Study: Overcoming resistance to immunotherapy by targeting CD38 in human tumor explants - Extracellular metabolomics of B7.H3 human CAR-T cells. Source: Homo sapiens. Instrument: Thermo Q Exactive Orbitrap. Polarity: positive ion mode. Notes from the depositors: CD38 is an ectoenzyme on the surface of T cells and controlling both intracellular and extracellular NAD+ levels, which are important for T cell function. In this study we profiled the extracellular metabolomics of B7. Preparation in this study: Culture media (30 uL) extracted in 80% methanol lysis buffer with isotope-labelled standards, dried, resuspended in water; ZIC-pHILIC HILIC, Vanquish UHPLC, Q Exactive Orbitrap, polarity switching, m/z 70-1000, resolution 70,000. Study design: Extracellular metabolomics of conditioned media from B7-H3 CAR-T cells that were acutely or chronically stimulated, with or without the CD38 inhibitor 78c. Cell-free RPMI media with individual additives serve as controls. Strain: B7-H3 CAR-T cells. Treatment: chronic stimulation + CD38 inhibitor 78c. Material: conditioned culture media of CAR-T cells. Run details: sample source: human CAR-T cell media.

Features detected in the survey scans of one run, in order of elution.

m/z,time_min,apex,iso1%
86.100,5.62,7.9e5,-
132.121,5.62,7.9e5,-
216.058,5.62,5.3e5,-
76.076,5.64,2.9e6,-
174.113,5.64,6.8e5,-
227.086,5.64,6.1e5,-
134.102,5.64,3.6e5,-
244.154,5.66,8.2e5,-
290.087,5.66,3.7e5,-
320.134,5.68,1.0e6,-
164.092,5.68,3.6e5,-
396.130,5.70,4.0e5,-
125.071,5.72,3.3e6,-
271.110,5.72,1.3e6,11
199.089,5.72,9.3e5,-
151.144,5.72,7.1e5,-
184.108,5.72,4.9e5,-
186.160,5.72,4.7e5,-
134.118,5.72,4.3e5,-
198.113,5.72,4.3e5,-
176.092,5.72,4.1e5,-
187.225,5.72,4.0e5,-
249.108,5.72,3.9e5,-
285.108,5.72,3.6e5,-
174.089,5.72,3.6e5,-
277.066,5.73,1.1e6,-
163.071,5.73,9.7e5,-
204.113,5.73,5.0e5,-
687.214,5.73,4.2e5,-
143.082,5.73,3.8e5,-
283.122,5.73,3.7e5,-
276.069,5.73,3.6e5,-
158.081,5.75,1.2e6,-
215.066,5.75,7.1e5,-
177.058,5.75,4.7e5,-
123.055,5.77,2.6e6,-
202.119,5.77,1.4e6,-
160.097,5.77,1.1e6,-
142.069,5.77,9.6e5,-
239.176,5.77,5.3e5,-
216.123,5.77,4.8e5,-
162.076,5.77,4.1e5,-
200.092,5.77,3.7e5,-
160.061,5.77,3.6e5,-
168.138,5.77,3.6e5,-
231.134,5.77,3.6e5,-
370.234,5.79,1.5e6,-
214.091,5.79,1.0e6,-
217.118,5.79,7.4e5,-
220.082,5.79,6.2e5,-
286.140,5.79,4.7e5,-
84.081,5.79,4.5e5,-
187.072,5.79,4.2e5,-
202.180,5.79,4.1e5,-
215.103,5.79,4.0e5,-
112.051,5.81,1.7e6,-
194.085,5.81,1.1e6,-
203.055,5.81,5.8e5,-
358.197,5.81,4.1e5,-
158.093,5.81,4.0e5,-
128.954,5.83,2.0e6,-
350.182,5.85,1.5e6,-
527.225,5.85,5.0e5,-
193.155,5.87,3.1e6,-
106.086,5.87,1.5e6,-
232.082,5.87,4.6e5,-
132.123,5.87,4.1e5,-
304.150,5.89,3.1e6,15
132.142,5.89,2.6e6,-
132.268,5.89,3.8e5,-
87.094,5.91,9.5e5,-
135.110,5.91,4.0e5,-
86.099,5.93,2.4e6,-
176.066,5.93,2.2e6,-
86.093,5.93,1.3e6,-
195.038,5.93,1.2e6,-
132.118,5.93,1.2e6,-
173.056,5.93,1.1e6,-
86.075,5.93,7.3e5,-
118.100,5.93,6.1e5,-
86.105,5.93,3.8e5,-
132.062,5.95,2.5e6,-
118.080,5.95,2.2e6,-
526.223,5.95,1.6e6,-
132.112,5.95,1.3e6,-
132.090,5.95,1.1e6,-
80.050,5.95,9.7e5,-
132.115,5.95,8.7e5,-
223.165,5.95,8.4e5,-
329.142,5.96,6.3e5,-
132.143,5.98,2.5e6,-
132.110,5.98,2.0e6,-
118.121,5.98,1.8e6,-
132.092,5.98,1.8e6,-
132.113,5.98,1.3e6,-
156.042,5.98,1.3e6,-
132.088,5.98,9.5e5,-
118.095,5.98,9.0e5,-
175.119,5.98,7.0e5,-
228.087,5.98,3.6e5,-
132.086,6.00,1.1e6,-
119.093,6.00,7.5e5,-
258.108,6.00,7.4e5,-
265.118,6.00,5.7e5,-
217.082,6.02,9.5e5,-
133.099,6.04,3.7e6,-
132.119,6.04,1.1e6,-
176.139,6.04,8.3e5,-
416.260,6.04,4.6e5,-
257.147,6.06,3.2e6,-
119.083,6.06,2.9e6,13
115.076,6.06,8.9e5,-
82.065,6.06,8.8e5,-
288.192,6.06,6.6e5,-
185.165,6.06,3.8e5,-
514.312,6.08,5.3e5,-
118.092,6.10,2.3e6,-
291.203,6.10,5.1e5,-
225.087,6.12,1.4e6,-
233.113,6.12,1.1e6,-
258.151,6.12,3.7e5,-
248.149,6.14,1.1e6,-
228.098,6.14,6.5e5,-
289.055,6.14,4.0e5,-
118.066,6.16,2.9e6,-
150.049,6.16,8.7e5,-
118.074,6.16,5.2e5,-
119.084,6.17,1.4e6,-
181.097,6.17,6.4e5,-
392.288,6.17,3.6e5,-
254.150,6.17,3.6e5,-
102.055,6.19,3.8e6,-
135.028,6.19,3.3e6,-
276.108,6.19,6.8e5,-
277.103,6.19,4.5e5,-
223.108,6.19,4.4e5,-
90.066,6.21,7.0e5,-
239.086,6.21,5.5e5,-
173.056,6.23,2.2e6,-
125.071,6.23,2.1e6,-
154.050,6.23,1.0e6,-
145.084,6.23,6.5e5,-
150.052,6.25,2.2e6,-
377.145,6.25,7.7e5,31
142.123,6.25,6.4e5,-
273.160,6.25,5.8e5,-
188.139,6.25,4.5e5,-
171.028,6.25,3.6e5,-
83.060,6.27,3.5e6,-
249.061,6.27,1.6e6,-
409.187,6.27,1.5e6,-
130.065,6.27,1.2e6,15
218.121,6.27,1.1e6,-
322.107,6.27,1.1e6,-
150.011,6.27,5.6e5,-
95.060,6.27,4.9e5,-
128.107,6.27,4.8e5,-
249.108,6.27,4.3e5,-
74.024,6.27,3.9e5,-
152.065,6.27,3.8e5,-
170.060,6.29,2.4e6,13
153.058,6.29,1.1e6,-
150.107,6.29,1.0e6,-
206.095,6.29,9.8e5,-
189.067,6.29,5.3e5,-
176.057,6.29,4.1e5,-
132.081,6.31,3.1e6,12
105.056,6.31,1.3e6,-
135.003,6.31,1.3e6,-
117.057,6.31,1.1e6,-
142.065,6.31,7.9e5,-
283.123,6.31,6.5e5,-
155.075,6.31,4.1e5,-
150.052,6.33,3.5e6,-
150.067,6.33,1.5e6,-
227.079,6.33,1.2e6,19
160.108,6.33,9.6e5,-
157.097,6.33,5.9e5,-
410.190,6.33,5.2e5,-
172.080,6.33,4.9e5,-
205.110,6.33,4.7e5,-
105.001,6.33,4.6e5,-
196.097,6.33,4.4e5,-
188.001,6.33,3.8e5,-
185.065,6.33,3.8e5,-
155.069,6.35,2.1e6,-
208.118,6.35,1.9e6,13
221.092,6.35,1.6e6,-
188.062,6.35,1.1e6,-
134.031,6.35,9.5e5,-
243.053,6.35,7.7e5,-
115.054,6.35,5.8e5,-
140.044,6.35,5.5e5,-
191.085,6.35,3.6e5,-
282.120,6.37,2.9e6,-
109.063,6.37,2.6e6,-
158.068,6.37,2.1e6,-
87.026,6.37,2.1e6,-
106.049,6.37,1.4e6,-
213.087,6.37,1.2e6,-
194.022,6.37,1.1e6,-
143.073,6.37,1.1e6,-
100.051,6.37,8.0e5,-
85.029,6.37,6.2e5,-
388.190,6.37,5.4e5,-
157.072,6.37,4.9e5,-
74.024,6.37,4.6e5,-
75.026,6.37,3.6e5,-
83.060,6.38,3.6e6,-
142.098,6.38,1.8e6,-
184.108,6.38,1.4e6,-
105.037,6.38,1.1e6,-
203.082,6.38,8.1e5,-
160.076,6.38,7.7e5,-
205.082,6.38,7.0e5,-
117.057,6.38,6.8e5,-
183.077,6.38,5.5e5,-
236.077,6.40,7.3e5,-
291.116,6.40,7.2e5,-
133.036,6.40,6.7e5,-
232.101,6.40,6.2e5,-
115.021,6.40,6.2e5,-
119.082,6.40,6.2e5,-
177.102,6.40,5.8e5,-
207.104,6.40,5.4e5,-
136.031,6.40,5.0e5,-
150.065,6.42,3.3e6,-
133.037,6.42,8.9e5,-
135.036,6.42,6.4e5,-
107.066,6.42,5.6e5,-
150.070,6.42,5.0e5,-
195.077,6.42,4.2e5,-
90.055,6.44,2.9e6,-
138.055,6.44,2.2e6,7
150.108,6.44,8.2e5,-
241.082,6.46,6.3e5,-
217.118,6.46,4.7e5,-
74.060,6.46,4.3e5,-
150.072,6.46,3.7e5,-
125.071,6.48,3.3e6,-
150.053,6.48,2.9e6,-
151.123,6.48,2.2e6,14
172.108,6.48,1.4e6,-
168.150,6.48,8.0e5,-
253.079,6.48,6.6e5,-
213.123,6.48,6.5e5,-
273.108,6.48,5.7e5,-
174.113,6.48,3.7e5,-
221.083,6.48,3.6e5,-
167.082,6.50,2.5e6,-
90.091,6.50,2.2e6,7
238.109,6.50,1.7e6,-
150.053,6.50,1.5e6,-
187.072,6.50,8.0e5,-
253.109,6.52,9.7e5,18
222.097,6.52,6.8e5,-
270.135,6.52,6.7e5,-
374.136,6.52,5.0e5,-
199.064,6.52,4.6e5,-
237.113,6.52,4.6e5,-
275.091,6.54,7.6e5,-
374.109,6.54,6.4e5,-
282.049,6.54,6.1e5,-
232.082,6.56,1.8e6,12
113.048,6.56,4.5e5,-
132.012,6.58,1.0e6,-
301.120,6.58,5.7e5,-
230.102,6.58,5.0e5,-
214.071,6.58,4.6e5,-
90.055,6.60,3.6e6,4
104.071,6.60,2.4e6,-
204.087,6.60,1.8e6,-
221.113,6.60,7.5e5,-
263.124,6.60,5.5e5,-
348.067,6.60,4.6e5,-
267.078,6.60,4.1e5,-
168.066,6.60,4.1e5,-
126.055,6.60,4.1e5,-
159.077,6.61,3.0e6,7
186.076,6.61,9.8e5,-
178.123,6.61,8.5e5,-
189.087,6.61,7.8e5,-
307.076,6.61,5.4e5,-
224.113,6.63,3.8e5,-
196.145,6.65,7.2e5,-
264.108,6.65,7.1e5,-
302.152,6.65,5.6e5,-
127.087,6.67,2.6e6,-
186.096,6.67,8.7e5,-
261.121,6.67,4.3e5,-
180.087,6.67,3.6e5,-
160.097,6.69,8.5e5,-
269.124,6.69,7.6e5,-
111.055,6.69,6.9e5,-
239.139,6.71,2.0e6,-
119.082,6.71,1.4e6,-
214.091,6.71,9.4e5,-
263.076,6.71,7.0e5,-
178.108,6.71,4.9e5,-
166.108,6.71,4.3e5,-
213.099,6.73,1.4e6,-
177.087,6.73,5.8e5,-
109.101,6.73,4.8e5,-
210.160,6.75,1.3e6,13
261.108,6.75,8.6e5,-
154.086,6.75,4.9e5,-
202.180,6.75,4.5e5,-
86.060,6.75,4.0e5,-
172.133,6.77,2.1e6,-
166.098,6.77,1.4e6,-
186.160,6.77,1.2e6,-
228.196,6.77,1.0e6,-
172.061,6.77,8.4e5,-
142.050,6.77,5.2e5,-
222.088,6.77,4.9e5,-
129.066,6.77,4.3e5,-
145.072,6.77,4.1e5,-
155.107,6.77,3.8e5,-
102.091,6.77,3.8e5,-
294.101,6.79,3.8e6,12
158.154,6.79,1.7e6,11
114.092,6.79,1.6e6,-
286.105,6.79,8.1e5,-
137.071,6.79,7.9e5,-
236.055,6.79,4.2e5,-
200.103,6.79,3.6e5,-
174.039,6.81,1.8e6,-
205.104,6.81,7.6e5,-
276.090,6.81,7.1e5,19
172.116,6.81,6.4e5,-
267.059,6.83,5.0e5,-
137.108,6.83,3.8e5,-
237.087,6.85,1.1e6,13
146.045,6.85,6.5e5,-
199.072,6.85,5.5e5,-
243.060,6.85,5.2e5,-
168.139,6.85,3.8e5,-
134.081,6.87,1.8e6,8
509.219,6.87,9.9e5,25
214.119,6.87,5.9e5,-
200.053,6.87,3.8e5,-
144.982,6.88,1.3e6,-
203.139,6.88,1.0e6,-
188.056,6.88,4.8e5,-
158.081,6.92,2.9e6,9
146.981,6.92,6.3e5,-
199.058,6.92,3.9e5,-
202.119,6.94,2.0e6,10
116.071,6.94,1.8e6,-
234.077,6.94,1.6e6,-
74.024,6.94,1.3e6,-
162.113,6.94,8.3e5,-
107.967,6.94,7.5e5,-
267.145,6.94,6.0e5,-
104.992,6.94,4.3e5,-
150.076,6.94,4.3e5,-
84.081,6.94,3.7e5,-
129.102,6.96,3.7e5,-
195.038,6.98,3.2e6,7
158.118,6.98,2.3e6,9
245.077,6.98,1.7e6,12
116.107,6.98,8.4e5,-
156.077,6.98,7.7e5,-
211.012,6.98,5.2e5,-
687.215,6.98,5.1e5,43
125.035,6.98,4.3e5,-
225.135,6.98,3.7e5,-
241.118,6.98,3.6e5,-
173.056,7.00,3.3e6,7
168.077,7.02,1.1e6,-
233.113,7.02,9.7e5,16
173.092,7.02,8.7e5,-
88.076,7.04,3.6e6,-
165.051,7.04,1.8e6,-
155.082,7.04,1.6e6,-
275.124,7.04,8.6e5,-
333.091,7.04,4.8e5,-
303.119,7.04,3.7e5,-
290.135,7.06,1.3e6,-
313.139,7.06,5.9e5,-
413.142,7.06,4.9e5,-
214.083,7.06,4.4e5,-
292.114,7.06,3.8e5,-
181.029,7.06,3.8e5,-
219.098,7.08,2.2e6,12
367.150,7.08,2.0e6,25
227.103,7.08,1.3e6,-
241.080,7.08,7.3e5,-
328.160,7.08,6.4e5,-
146.165,7.08,4.2e5,-
196.004,7.08,4.0e5,-
344.182,7.08,4.0e5,-
77.091,7.10,2.0e6,-
216.123,7.10,9.3e5,-
356.218,7.10,6.6e5,-
244.118,7.12,1.1e6,-
182.129,7.12,5.9e5,-
201.040,7.12,5.8e5,-
258.991,7.12,5.5e5,-
181.053,7.12,5.2e5,-
